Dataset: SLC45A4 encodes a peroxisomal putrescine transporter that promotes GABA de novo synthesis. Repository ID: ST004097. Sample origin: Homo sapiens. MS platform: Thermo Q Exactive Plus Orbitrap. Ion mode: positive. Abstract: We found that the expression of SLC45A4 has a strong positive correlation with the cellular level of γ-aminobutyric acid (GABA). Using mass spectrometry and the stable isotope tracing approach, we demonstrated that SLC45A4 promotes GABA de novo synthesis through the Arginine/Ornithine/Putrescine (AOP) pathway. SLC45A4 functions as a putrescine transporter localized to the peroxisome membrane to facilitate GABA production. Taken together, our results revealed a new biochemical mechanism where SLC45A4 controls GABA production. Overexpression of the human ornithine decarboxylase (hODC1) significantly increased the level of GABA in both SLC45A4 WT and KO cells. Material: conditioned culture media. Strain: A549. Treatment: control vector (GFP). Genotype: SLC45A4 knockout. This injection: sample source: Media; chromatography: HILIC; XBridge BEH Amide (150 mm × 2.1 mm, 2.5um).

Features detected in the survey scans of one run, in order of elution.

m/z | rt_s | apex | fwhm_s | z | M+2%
302.196 | 648 | 4.2e4 | 10 | - | -
160.062 | 648 | 4.1e4 | 15 | - | -
176.122 | 648 | 2.4e5 | 23 | - | -
181.169 | 648 | 8.1e4 | 3 | - | -
176.116 | 648 | 5.6e4 | 27 | - | -
310.222 | 648 | 4.0e4 | 4 | - | -
564.359 | 649 | 5.1e4 | 41 | - | -
372.259 | 649 | 4.0e4 | 6 | - | -
177.108 | 649 | 5.4e4 | 31 | - | -
202.118 | 649 | 4.5e4 | 17 | - | -
131.057 | 649 | 3.9e4 | 14 | - | -
309.217 | 650 | 4.6e4 | 6 | - | -
134.111 | 650 | 2.1e5 | 32 | - | -
301.098 | 650 | 9.8e4 | 28 | - | -
179.132 | 650 | 3.9e4 | 3 | - | -
179.124 | 651 | 2.1e5 | 33 | - | -
181.061 | 651 | 9.6e4 | 15 | - | -
650.396 | 651 | 5.0e4 | 31 | - | -
112.112 | 651 | 4.6e4 | 362 | - | -
157.083 | 652 | 5.0e4 | 51 | - | -
133.112 | 652 | 4.6e4 | 24 | - | -
207.087 | 652 | 3.8e4 | 5 | - | -
89.090 | 652 | 6.5e4 | 38 | - | -
129.114 | 653 | 7.0e4 | 27 | - | -
503.330 | 653 | 4.7e4 | 5 | - | -
133.099 | 653 | 1.4e5 | 22 | - | -
131.111 | 653 | 1.0e5 | 29 | - | -
112.087 | 653 | 8.9e4 | 31 | - | -
146.092 | 653 | 7.0e4 | 39 | - | -
451.288 | 653 | 3.9e4 | 5 | - | -
264.144 | 653 | 3.9e4 | 3 | - | -
427.166 | 653 | 3.8e4 | 4 | - | -
259.116 | 653 | 6.2e4 | 49 | - | -
227.175 | 654 | 4.3e4 | 6 | - | -
120.095 | 654 | 4.1e4 | 23 | - | -
120.066 | 654 | 4.1e4 | 11 | - | -
230.139 | 654 | 3.9e4 | 19 | - | -
389.258 | 655 | 5.0e4 | 154 | - | -
404.249 | 655 | 4.0e4 | 29 | - | -
98.061 | 655 | 4.0e4 | 5 | - | -
323.080 | 655 | 5.4e4 | 24 | - | -
362.125 | 655 | 3.9e4 | 3 | - | -
153.125 | 656 | 1.8e5 | 28 | - | -
540.330 | 656 | 4.7e4 | 14 | - | -
354.264 | 656 | 4.5e4 | 11 | - | -
174.149 | 656 | 4.2e4 | 4 | - | -
180.108 | 657 | 1.0e5 | 34 | - | -
181.218 | 657 | 6.2e4 | 2 | - | -
248.170 | 657 | 4.0e4 | 14 | - | -
203.933 | 657 | 4.0e4 | 5 | - | -
148.060 | 658 | 4.1e4 | 21 | - | -
184.889 | 659 | 4.0e4 | 13 | - | -
181.216 | 659 | 6.8e4 | 11 | - | -
131.082 | 659 | 3.9e4 | 6 | - | -
240.131 | 659 | 3.9e4 | 14 | - | -
628.383 | 661 | 4.1e4 | 7 | - | -
94.066 | 662 | 4.1e4 | 2 | - | -
198.185 | 663 | 4.1e4 | 25 | - | -
584.356 | 663 | 4.1e4 | 6 | - | -
264.144 | 663 | 3.9e4 | 3 | - | -
113.054 | 663 | 3.9e4 | 6 | - | -
354.264 | 664 | 4.3e4 | 20 | - | -
385.210 | 664 | 4.3e4 | 6 | - | -
191.091 | 664 | 4.0e4 | 14 | - | -
120.104 | 664 | 4.0e4 | 3 | - | -
84.056 | 665 | 4.1e4 | 24 | - | -
151.087 | 665 | 4.0e4 | 3 | - | -
278.211 | 665 | 3.8e4 | 6 | - | -
160.097 | 665 | 4.4e4 | 41 | - | -
460.276 | 667 | 4.3e4 | 14 | - | -
134.118 | 668 | 4.3e4 | 8 | - | -
256.264 | 668 | 4.0e4 | 2 | - | -
227.128 | 668 | 3.9e4 | 2 | - | -
159.113 | 668 | 3.9e4 | 15 | - | -
650.396 | 671 | 4.4e4 | 16 | - | -
184.889 | 671 | 4.0e4 | 8 | - | -
181.170 | 672 | 8.1e4 | 295 | - | -
540.330 | 672 | 4.7e4 | 12 | - | -
628.383 | 672 | 3.9e4 | 4 | - | -
198.185 | 672 | 3.9e4 | 74 | - | -
76.103 | 673 | 6.8e4 | 42 | - | -
143.082 | 673 | 3.9e4 | 23 | - | -
140.141 | 674 | 7.7e4 | 35 | - | -
173.129 | 675 | 3.9e4 | 72 | - | -
121.125 | 675 | 2.3e5 | 40 | - | -
152.130 | 675 | 4.0e4 | 2 | - | -
120.104 | 677 | 6.9e4 | 27 | - | -
584.356 | 677 | 4.8e4 | 8 | - | -
121.102 | 677 | 9.7e4 | 37 | - | -
318.264 | 678 | 4.2e4 | 6 | - | -
203.934 | 678 | 4.1e4 | 32 | - | -
175.001 | 678 | 4.0e4 | 6 | - | -
298.150 | 678 | 4.1e4 | 14 | - | -
123.112 | 678 | 4.4e4 | 30 | - | -
188.092 | 678 | 4.1e4 | 19 | - | -
138.129 | 679 | 2.1e5 | 42 | - | -
230.139 | 680 | 4.3e4 | 31 | - | -
163.983 | 680 | 3.8e4 | 15 | - | -
140.138 | 680 | 1.0e5 | 37 | - | -
213.160 | 681 | 4.0e4 | 42 | - | -
372.259 | 682 | 4.2e4 | 5 | - | -
460.276 | 682 | 3.9e4 | 5 | - | -
183.113 | 685 | 3.8e4 | 5 | - | -
174.149 | 686 | 4.1e4 | 103 | - | -
402.117 | 686 | 4.0e4 | 4 | - | -
112.076 | 686 | 4.0e4 | 55 | - | -
310.222 | 687 | 3.9e4 | 35 | - | -
91.114 | 688 | 4.7e4 | 37 | - | -
131.057 | 690 | 3.9e4 | 43 | - | -
120.104 | 694 | 5.1e4 | 8 | - | -
268.176 | 695 | 4.2e4 | 34 | - | -
302.196 | 695 | 4.0e4 | 10 | - | -
113.054 | 696 | 4.0e4 | 20 | - | -
191.077 | 697 | 7.8e4 | 30 | - | -
197.128 | 697 | 3.9e4 | 71 | - | -
99.092 | 699 | 9.1e4 | 41 | - | -
169.095 | 699 | 8.3e4 | 25 | - | -
191.092 | 702 | 4.2e4 | 47 | - | -
318.264 | 705 | 3.9e4 | 24 | - | -
213.160 | 705 | 4.1e4 | 80 | - | -
564.360 | 707 | 4.2e4 | 6 | - | -
128.071 | 710 | 9.4e4 | 58 | - | -
584.357 | 711 | 4.3e4 | 17 | - | -
160.097 | 711 | 4.3e4 | 23 | - | -
117.066 | 712 | 3.9e4 | 27 | - | -
220.044 | 712 | 4.1e4 | 28 | - | -
200.201 | 713 | 4.0e4 | 8 | - | -
184.073 | 721 | 1.1e5 | 49 | - | -
298.150 | 722 | 4.2e4 | 43 | - | -
210.113 | 723 | 3.9e4 | 15 | - | -
259.105 | 727 | 3.8e4 | 18 | - | -
225.052 | 728 | 1.4e5 | 219 | - | -
338.108 | 728 | 4.3e4 | 78 | - | -
301.056 | 728 | 4.3e4 | 40 | - | -
107.967 | 728 | 7.7e4 | 140 | - | -
253.044 | 731 | 6.4e4 | 377 | - | -
564.360 | 731 | 3.8e4 | 20 | - | -
160.062 | 731 | 4.4e4 | 90 | - | -
230.139 | 732 | 3.9e4 | 45 | - | -
197.968 | 734 | 5.9e4 | 209 | - | -
244.227 | 734 | 3.8e4 | 11 | - | -
328.212 | 735 | 4.4e4 | 69 | - | -
247.227 | 737 | 4.0e4 | 67 | - | -
214.984 | 737 | 4.3e4 | 25 | - | -
404.249 | 738 | 4.2e4 | 33 | - | -
208.935 | 740 | 4.3e4 | 75 | - | -
215.125 | 741 | 6.4e4 | 187 | - | -
163.983 | 741 | 4.3e4 | 68 | - | -
182.978 | 742 | 1.7e5 | 283 | - | -
227.128 | 746 | 3.9e4 | 8 | - | -
309.217 | 748 | 4.1e4 | 35 | - | -
143.082 | 748 | 3.9e4 | 30 | - | -
650.396 | 749 | 5.2e4 | 16 | - | -
205.033 | 750 | 5.4e4 | 208 | - | -
584.357 | 750 | 4.8e4 | 28 | - | -
429.275 | 750 | 4.0e4 | 6 | - | -
628.383 | 751 | 4.7e4 | 13 | - | -
318.264 | 751 | 4.7e4 | 77 | - | -
150.113 | 751 | 4.4e4 | 78 | - | -
540.330 | 751 | 4.5e4 | 27 | - | -
503.330 | 751 | 4.4e4 | 25 | - | -
337.899 | 752 | 6.1e4 | 44 | - | -
115.123 | 752 | 4.6e4 | 188 | - | -
155.076 | 752 | 4.2e4 | 22 | - | -
371.252 | 752 | 4.1e4 | 7 | - | -
650.396 | 754 | 5.1e4 | 14 | - | -
256.155 | 754 | 3.9e4 | 11 | - | -
111.017 | 754 | 4.3e4 | 67 | - | -
233.100 | 755 | 6.7e4 | 191 | - | -
133.983 | 755 | 4.1e4 | 56 | - | -
248.170 | 755 | 3.9e4 | 27 | - | -
451.288 | 755 | 3.8e4 | 12 | - | -
231.084 | 756 | 7.2e4 | 202 | - | -
157.083 | 756 | 4.5e4 | 58 | - | -
120.102 | 756 | 5.4e4 | 125 | - | -
245.099 | 757 | 4.2e4 | 112 | - | -
198.113 | 758 | 4.0e4 | 16 | - | -
105.043 | 759 | 4.5e4 | 115 | - | -
338.108 | 759 | 4.0e4 | 3 | - | -
200.005 | 760 | 4.2e4 | 45 | - | -
173.078 | 760 | 1.6e5 | 196 | - | -
114.067 | 761 | 3.9e4 | 30 | - | -
258.103 | 761 | 4.1e4 | 23 | - | -
203.934 | 762 | 4.9e4 | 108 | - | -
76.076 | 763 | 3.9e4 | 30 | - | -
185.165 | 765 | 4.2e4 | 87 | - | -
429.275 | 765 | 5.5e4 | 3 | - | -
564.360 | 765 | 4.1e4 | 58 | - | -
126.092 | 765 | 3.9e4 | 3 | - | -
176.139 | 767 | 2.1e5 | 163 | - | -
268.176 | 768 | 4.0e4 | 4 | - | -
222.113 | 768 | 5.6e4 | 435 | - | -
226.165 | 768 | 3.9e4 | 14 | - | -
317.209 | 768 | 3.8e4 | 33 | - | -
451.288 | 768 | 3.9e4 | 9 | - | -
168.946 | 770 | 4.1e4 | 33 | - | -
177.038 | 770 | 5.5e4 | 132 | - | -
175.001 | 771 | 6.1e4 | 55 | - | -
117.066 | 771 | 4.6e4 | 136 | - | -
220.044 | 771 | 3.9e4 | 70 | - | -
205.107 | 771 | 3.9e4 | 30 | - | -
241.050 | 772 | 6.4e4 | 45 | - | -
372.259 | 772 | 4.1e4 | 16 | - | -
156.949 | 772 | 8.4e4 | 112 | - | -
184.889 | 772 | 6.9e4 | 62 | - | -
113.054 | 772 | 4.2e4 | 70 | - | -
200.023 | 774 | 1.0e5 | 45 | - | -
182.139 | 774 | 3.9e4 | 52 | - | -
146.165 | 774 | 2.1e5 | 38 | - | -
206.129 | 774 | 4.4e4 | 238 | - | -
155.076 | 775 | 3.8e4 | 14 | - | -
262.982 | 775 | 5.4e4 | 48 | - | -
203.223 | 776 | 6.1e4 | 32 | - | -
152.203 | 776 | 5.2e4 | 34 | - | -
225.073 | 776 | 5.9e4 | 75 | - | -
244.166 | 776 | 4.8e4 | 44 | - | -
248.170 | 776 | 4.3e4 | 32 | - | -
206.028 | 777 | 4.4e4 | 26 | - | -
245.099 | 777 | 4.0e4 | 17 | - | -
219.110 | 778 | 1.0e5 | 52 | - | -
222.005 | 778 | 8.5e4 | 49 | - | -
167.049 | 778 | 6.0e4 | 45 | - | -
157.170 | 779 | 5.2e4 | 270 | - | -
222.055 | 779 | 4.1e4 | 33 | - | -
187.058 | 780 | 1.7e5 | 348 | - | -
247.004 | 780 | 5.5e4 | 34 | - | -
184.046 | 780 | 4.6e4 | 29 | - | -
207.086 | 780 | 3.9e4 | 16 | - | -
89.048 | 781 | 4.3e4 | 129 | - | -
186.995 | 782 | 6.8e4 | 54 | - | -
222.149 | 782 | 3.9e4 | 27 | - | -
166.052 | 783 | 4.3e4 | 26 | - | -
206.078 | 783 | 4.0e4 | 8 | - | -
173.129 | 784 | 5.3e4 | 208 | - | -
134.118 | 784 | 4.4e4 | 69 | - | -
147.065 | 785 | 3.9e4 | 9 | - | -
153.103 | 786 | 4.3e4 | 140 | - | -
87.067 | 786 | 8.0e4 | 61 | - | -
151.087 | 787 | 3.9e4 | 10 | - | -
215.053 | 788 | 4.5e4 | 14 | - | -
241.031 | 788 | 4.1e4 | 4 | - | -
183.113 | 788 | 3.9e4 | 32 | - | -
252.171 | 788 | 5.8e4 | 75 | - | -
200.989 | 788 | 5.5e4 | 38 | - | -
84.056 | 788 | 4.1e4 | 8 | - | -
166.098 | 788 | 4.0e4 | 13 | - | -
142.086 | 788 | 4.5e4 | 57 | - | -
240.108 | 788 | 4.3e4 | 12 | - | -
298.150 | 789 | 5.4e4 | 105 | - | -
158.922 | 791 | 3.9e4 | 10 | - | -
158.067 | 791 | 4.8e4 | 97 | - | -
370.244 | 791 | 4.5e4 | 10 | - | -
201.037 | 791 | 4.3e4 | 11 | - | -
503.330 | 791 | 4.3e4 | 4 | - | -
206.102 | 791 | 4.1e4 | 13 | - | -
245.099 | 791 | 3.8e4 | 4 | - | -
175.108 | 792 | 4.8e4 | 76 | - | -
131.057 | 792 | 4.3e4 | 63 | - | -
162.076 | 792 | 1.1e5 | 45 | - | -
155.076 | 793 | 4.0e4 | 14 | - | -
206.129 | 793 | 4.3e4 | 8 | - | -
148.061 | 793 | 5.5e4 | 29 | - | -
179.128 | 793 | 3.8e4 | 29 | - | -
204.123 | 794 | 4.4e4 | 25 | - | -
128.107 | 794 | 4.1e4 | 35 | - | -
155.107 | 794 | 4.0e4 | 9 | - | -
113.054 | 794 | 3.9e4 | 12 | - | -
146.092 | 796 | 4.8e4 | 84 | - | -
164.079 | 796 | 5.6e4 | 381 | - | -
182.139 | 796 | 4.0e4 | 15 | - | -
257.933 | 796 | 1.0e5 | 13 | - | -
284.870 | 796 | 3.9e4 | 3 | - | -
134.967 | 797 | 1.3e5 | 190 | - | -
392.264 | 797 | 8.9e4 | 78 | - | -
157.050 | 797 | 4.3e4 | 90 | - | -
262.888 | 797 | 5.2e4 | 14 | - | -
230.139 | 797 | 4.3e4 | 74 | - | -
226.165 | 797 | 4.2e4 | 4 | - | -
188.092 | 797 | 4.8e4 | 182 | - | -
197.968 | 797 | 4.6e4 | 4 | - | -
209.078 | 797 | 4.2e4 | 27 | - | -
227.212 | 797 | 4.1e4 | 30 | - | -
262.165 | 797 | 4.0e4 | 12 | - | -
250.058 | 797 | 3.9e4 | 18 | - | -
214.984 | 798 | 3.8e4 | 8 | - | -
241.031 | 799 | 4.1e4 | 38 | - | -
158.081 | 799 | 3.9e4 | 6 | - | -
344.207 | 799 | 4.1e4 | 9 | - | -
228.123 | 799 | 4.1e4 | 38 | - | -
109.102 | 800 | 4.0e4 | 6 | - | -
150.076 | 800 | 4.6e4 | 96 | - | -
95.086 | 801 | 4.5e4 | 18 | - | -
169.086 | 801 | 3.9e4 | 4 | - | -
132.066 | 801 | 4.3e4 | 44 | - | -
266.160 | 801 | 4.1e4 | 46 | - | -
211.096 | 801 | 4.0e4 | 3 | - | -
370.244 | 802 | 4.0e4 | 9 | - | -
142.939 | 802 | 1.1e5 | 36 | - | -
606.369 | 802 | 4.6e4 | 3 | - | -
164.921 | 803 | 3.9e4 | 15 | - | -
153.091 | 803 | 3.8e4 | 38 | - | -
226.165 | 804 | 3.9e4 | 5 | - | -
159.077 | 805 | 4.1e4 | 3 | - | -
203.068 | 806 | 1.6e5 | 130 | - | -
503.330 | 806 | 4.6e4 | 5 | - | -
143.082 | 806 | 4.4e4 | 75 | - | -
243.064 | 806 | 4.1e4 | 18 | - | -
158.056 | 806 | 4.7e4 | 44 | - | -
157.083 | 806 | 4.1e4 | 11 | - | -
198.113 | 806 | 5.0e4 | 145 | - | -
106.050 | 806 | 4.5e4 | 21 | - | -
213.160 | 807 | 4.0e4 | 36 | - | -
117.030 | 807 | 4.5e4 | 68 | - | -
326.196 | 807 | 3.9e4 | 15 | - | -
414.270 | 807 | 3.9e4 | 10 | - | -
222.149 | 807 | 4.2e4 | 50 | - | -
328.212 | 808 | 5.5e4 | 100 | - | -
155.107 | 808 | 3.9e4 | 14 | - | -
160.062 | 809 | 4.4e4 | 139 | - | -
205.033 | 812 | 4.3e4 | 43 | - | -
111.081 | 812 | 4.0e4 | 4 | - | -
584.357 | 812 | 4.3e4 | 4 | - | -
163.983 | 813 | 4.2e4 | 10 | - | -
153.103 | 813 | 4.1e4 | 5 | - | -
166.098 | 813 | 4.0e4 | 2 | - | -
203.934 | 813 | 3.9e4 | 6 | - | -
204.123 | 813 | 4.2e4 | 13 | - | -
302.269 | 814 | 4.2e4 | 22 | - | -
371.252 | 814 | 4.0e4 | 6 | - | -
179.118 | 814 | 3.9e4 | 50 | - | -
182.190 | 815 | 4.0e4 | 10 | - | -
209.078 | 815 | 4.0e4 | 35 | - | -
181.134 | 815 | 4.0e4 | 29 | - | -
112.076 | 815 | 5.0e4 | 144 | - | -
262.907 | 816 | 4.7e4 | 48 | - | -
184.118 | 816 | 3.9e4 | 28 | - | -
84.045 | 816 | 4.2e4 | 20 | - | -
151.087 | 817 | 3.9e4 | 6 | - | -
116.046 | 817 | 1.2e5 | 187 | - | -
103.039 | 817 | 4.5e4 | 117 | - | -
153.103 | 818 | 4.6e4 | 75 | - | -
503.330 | 818 | 4.6e4 | 17 | - | -
150.113 | 818 | 3.9e4 | 11 | - | -
113.054 | 818 | 3.8e4 | 13 | - | -
198.185 | 819 | 4.0e4 | 43 | - | -
166.098 | 819 | 3.9e4 | 5 | - | -
267.120 | 820 | 5.3e4 | 157 | - | -
606.370 | 820 | 4.9e4 | 29 | - | -
246.170 | 821 | 4.1e4 | 4 | - | -
227.212 | 821 | 4.0e4 | 22 | - | -
205.107 | 822 | 4.0e4 | 3 | - | -
256.264 | 822 | 4.4e4 | 59 | - | -
302.196 | 822 | 3.9e4 | 15 | - | -
247.227 | 823 | 5.3e4 | 161 | - | -
354.264 | 823 | 4.0e4 | 18 | - | -
155.107 | 823 | 3.9e4 | 13 | - | -
226.165 | 823 | 3.8e4 | 6 | - | -
278.212 | 824 | 4.5e4 | 128 | - | -
344.207 | 825 | 4.4e4 | 28 | - | -
328.145 | 825 | 4.2e4 | 13 | - | -
564.360 | 825 | 4.0e4 | 29 | - | -
194.147 | 826 | 5.0e4 | 472 | - | -
158.922 | 826 | 3.9e4 | 12 | - | -
264.253 | 827 | 5.0e4 | 248 | - | -
370.244 | 827 | 4.3e4 | 39 | - | -
227.175 | 827 | 4.3e4 | 67 | - | -
113.054 | 827 | 4.1e4 | 16 | - | -
225.196 | 828 | 4.2e4 | 6 | - | -
205.107 | 828 | 4.0e4 | 2 | - | -
183.113 | 829 | 3.8e4 | 30 | - | -
131.056 | 829 | 4.0e4 | 17 | - | -
243.064 | 830 | 4.0e4 | 32 | - | -
84.056 | 830 | 3.9e4 | 22 | - | -
228.123 | 831 | 4.2e4 | 24 | - | -
89.048 | 831 | 3.9e4 | 29 | - | -
268.176 | 833 | 4.1e4 | 64 | - | -
204.123 | 833 | 3.9e4 | 5 | - | -
226.034 | 834 | 8.1e4 | 141 | - | -
154.123 | 834 | 4.2e4 | 79 | - | -
185.129 | 835 | 6.0e4 | 562 | - | -
503.330 | 835 | 4.7e4 | 51 | - | -
185.165 | 835 | 4.2e4 | 12 | - | -
157.083 | 835 | 4.1e4 | 29 | - | -
197.128 | 836 | 4.5e4 | 95 | - | -
178.986 | 836 | 3.8e4 | 37 | - | -
115.095 | 836 | 4.0e4 | 76 | - | -
171.113 | 836 | 4.2e4 | 5 | - | -
256.154 | 837 | 4.8e4 | 157 | - | -
142.086 | 837 | 3.9e4 | 35 | - | -
354.264 | 837 | 4.0e4 | 34 | - | -
150.113 | 838 | 4.0e4 | 39 | - | -
198.185 | 838 | 4.0e4 | 97 | - | -
366.139 | 838 | 4.7e4 | 7 | - | -
206.129 | 838 | 4.7e4 | 94 | - | -
143.118 | 839 | 6.5e4 | 164 | - | -
244.227 | 839 | 4.2e4 | 63 | - | -
344.207 | 839 | 3.9e4 | 23 | - | -
266.160 | 840 | 4.0e4 | 19 | - | -
184.118 | 840 | 4.0e4 | 26 | - | -
174.149 | 840 | 4.7e4 | 153 | - | -
